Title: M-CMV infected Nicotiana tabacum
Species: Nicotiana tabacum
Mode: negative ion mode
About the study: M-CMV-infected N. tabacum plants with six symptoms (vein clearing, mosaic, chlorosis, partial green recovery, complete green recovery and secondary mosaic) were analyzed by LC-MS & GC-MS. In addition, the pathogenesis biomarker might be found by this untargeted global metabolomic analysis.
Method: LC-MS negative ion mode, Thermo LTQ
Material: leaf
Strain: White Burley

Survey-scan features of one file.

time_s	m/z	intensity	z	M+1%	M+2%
212	442.3	1.2e3	-	-	-
212	371.1	9.3e2	-	-	-
212	278.6	9.1e2	-	-	-
212	456.6	7.5e2	-	-	-
213	154.1	2.4e3	-	-	-
213	272.9	9.0e2	-	-	-
213	389.0	7.9e2	-	-	-
213	321.0	7.9e2	-	-	-
213	427.3	6.7e2	-	-	-
213	486.1	6.4e2	-	-	-
213	343.2	1.4e3	-	-	-
213	509.4	8.4e2	-	-	-
213	698.6	6.4e2	-	-	-
213	489.8	6.4e2	-	-	-
213	616.1	6.3e2	-	-	-
213	238.9	2.8e3	-	-	-
213	328.9	1.0e3	-	-	-
213	645.4	6.9e2	-	-	-
213	298.2	6.8e2	-	-	-
214	451.3	1.2e3	-	-	-
214	372.8	1.2e3	-	-	-
214	454.7	1.0e3	-	-	-
214	272.4	8.2e2	-	-	-
214	448.6	7.9e2	-	-	-
214	503.2	7.7e2	-	-	-
214	623.2	6.9e2	-	-	-
214	685.4	6.8e2	1	51	-
214	391.0	6.4e2	-	-	-
214	368.9	8.1e2	-	-	-
214	340.2	7.2e2	-	-	-
214	426.9	7.1e2	-	-	-
214	455.5	6.9e2	-	-	-
215	435.2	2.2e3	1	39	-
215	341.2	1.7e3	-	-	-
215	731.3	1.3e3	1	48	-
215	470.2	1.1e3	-	-	-
215	169.1	4.1e3	-	-	-
215	507.4	2.2e3	1	47	-
215	518.3	1.7e3	-	-	-
215	585.0	1.6e3	-	-	-
215	286.1	1.1e3	-	-	-
215	385.2	6.7e2	-	-	-
216	431.3	4.0e3	-	-	-
216	490.5	1.8e3	-	-	-
216	519.1	1.4e3	-	-	-
216	500.3	9.4e2	-	-	-
216	522.4	8.9e2	-	-	-
216	851.4	8.7e2	-	-	-
216	471.2	7.7e2	-	-	-
216	634.6	6.9e2	-	-	-
216	652.1	6.8e2	-	-	-
216	424.6	6.7e2	-	-	-
216	206.9	2.3e3	-	-	-
216	535.2	1.4e3	1	48	-
216	258.7	1.2e3	-	-	-
216	373.0	1.2e3	-	-	-
216	602.3	7.5e2	-	-	-
216	252.1	7.4e2	-	-	-
216	282.3	6.8e2	-	-	-
216	610.7	6.3e2	-	-	-
217	178.1	1.6e3	-	-	-
217	197.1	1.5e3	-	-	-
217	516.9	1.1e3	-	-	-
217	232.1	8.8e2	-	-	-
217	549.4	7.5e2	-	-	-
217	261.1	7.2e2	-	-	-
217	530.8	6.9e2	-	-	-
217	605.6	6.6e2	-	-	-
217	835.5	1.3e3	-	-	-
217	664.4	8.9e2	-	-	-
217	421.1	7.8e2	-	-	-
217	596.5	6.3e2	-	-	-
218	236.8	2.2e3	-	-	-
218	327.3	1.2e3	-	-	-
218	313.1	8.4e2	-	-	-
218	280.8	1.5e3	-	-	-
218	457.0	1.4e3	-	-	-
218	331.1	1.4e3	-	-	-
218	600.4	8.7e2	-	-	-
218	364.5	7.6e2	-	-	-
219	413.2	5.5e3	1	22	-
219	228.3	3.6e3	-	-	-
219	601.1	2.0e3	-	-	-
219	393.3	1.7e3	-	-	-
219	626.2	1.3e3	1	42	-
219	456.2	1.3e3	-	-	-
219	315.2	1.2e3	-	-	-
219	371.3	1.1e3	-	-	-
219	212.1	1.1e3	-	-	-
219	477.2	1.0e3	-	-	-
219	400.8	1.0e3	-	-	-
219	479.1	8.0e2	-	-	-
219	577.7	7.7e2	-	-	-
219	565.3	7.2e2	-	-	-
219	428.4	6.9e2	-	-	-
219	543.5	6.7e2	-	-	-
219	513.4	6.3e2	-	-	-
219	215.1	2.0e3	-	-	-
219	379.2	1.1e3	-	-	-
219	702.0	6.5e2	-	-	-
220	82.2	9.3e2	-	-	-
220	236.2	8.9e2	-	-	-
220	842.7	8.7e2	-	-	-
220	474.5	7.0e2	-	-	-
220	216.1	6.6e2	-	-	-
220	444.4	8.1e2	-	-	-
220	300.6	7.9e2	-	-	-
220	316.4	7.5e2	-	-	-
220	733.0	7.2e2	-	-	-
220	366.5	6.7e2	-	-	-
221	499.3	2.6e3	-	-	-
221	160.2	1.9e3	-	-	-
221	399.4	7.0e2	-	-	-
221	603.1	2.6e3	1	29	-
221	446.4	7.8e2	-	-	-
221	334.5	7.8e2	-	-	-
221	630.8	7.7e2	-	-	-
221	698.4	7.7e2	-	-	-
221	401.1	7.2e2	-	-	-
221	819.8	6.9e2	-	-	-
221	519.2	6.3e2	-	-	-
222	221.0	3.6e3	-	-	-
222	517.3	2.2e3	-	-	-
222	350.6	1.6e3	-	-	-
222	317.6	9.4e2	-	-	-
222	820.6	1.1e3	-	-	-
222	576.3	9.9e2	-	-	-
222	837.4	9.2e2	-	-	-
222	652.1	7.3e2	-	-	-
222	534.1	7.2e2	-	-	-
222	349.2	6.8e2	-	-	-
222	278.6	6.7e2	-	-	-
223	481.3	4.3e3	1	27	-
223	542.2	1.4e3	-	-	-
223	373.1	1.3e3	-	-	-
223	507.4	7.4e2	-	-	-
223	314.9	1.0e3	-	-	-
223	748.5	8.4e2	1	75	-
223	398.3	6.9e2	-	-	-
223	408.9	6.5e2	-	-	-
224	463.3	1.4e3	-	-	-
224	509.5	2.0e3	1	43	-
224	491.5	1.1e3	-	-	-
224	258.4	9.2e2	-	-	-
224	220.1	8.4e2	-	-	-
224	266.2	6.7e2	-	-	-
224	365.0	6.7e2	-	-	-
224	713.3	6.6e2	-	-	-
224	625.4	6.2e2	-	-	-
225	341.2	4.5e3	1	31	-
225	266.9	1.9e3	-	-	-
225	405.2	1.0e3	-	-	-
225	280.4	8.3e2	-	-	-
225	403.7	6.7e2	-	-	-
225	414.6	6.6e2	-	-	-
225	412.2	6.6e2	-	-	-
225	380.9	6.3e2	-	-	-
225	429.2	2.5e3	1	30	-
225	803.4	1.5e3	1	50	-
225	307.1	1.4e3	-	-	-
225	415.6	1.0e3	-	-	-
225	364.5	7.8e2	-	-	-
225	313.3	7.7e2	-	-	-
226	250.5	2.7e3	-	-	-
226	258.8	9.9e2	-	-	-
226	312.6	8.8e2	-	-	-
226	345.1	8.5e2	-	-	-
226	224.1	7.7e2	-	-	-
226	285.2	7.1e2	-	-	-
226	410.8	6.3e2	-	-	-
226	363.5	6.3e2	-	-	-
226	367.3	6.2e2	-	-	-
226	321.1	3.5e3	-	-	-
226	337.0	1.3e3	-	-	-
226	745.2	1.0e3	-	-	-
226	286.9	8.5e2	-	-	-
226	623.0	7.9e2	-	-	-
226	315.9	6.8e2	-	-	-
226	741.8	6.7e2	-	-	-
226	368.2	6.6e2	-	-	-
226	356.4	6.5e2	-	-	-
227	236.6	1.8e3	-	-	-
227	291.2	1.6e3	-	-	-
227	293.2	9.5e2	-	-	-
227	464.4	6.4e2	-	-	-
227	587.5	1.1e3	-	-	-
227	472.4	9.1e2	-	-	-
227	349.3	8.2e2	-	-	-
227	500.7	8.0e2	-	-	-
227	456.8	7.8e2	-	-	-
227	579.0	7.0e2	-	-	-
228	289.1	3.9e3	1	22	-
228	372.7	1.7e3	-	-	-
228	415.2	1.5e3	-	-	-
228	387.2	1.3e3	-	-	-
228	388.6	1.0e3	-	-	-
228	660.2	7.1e2	-	-	-
228	404.6	6.8e2	-	-	-
228	639.3	6.4e2	-	-	-
228	535.5	6.2e2	-	-	-
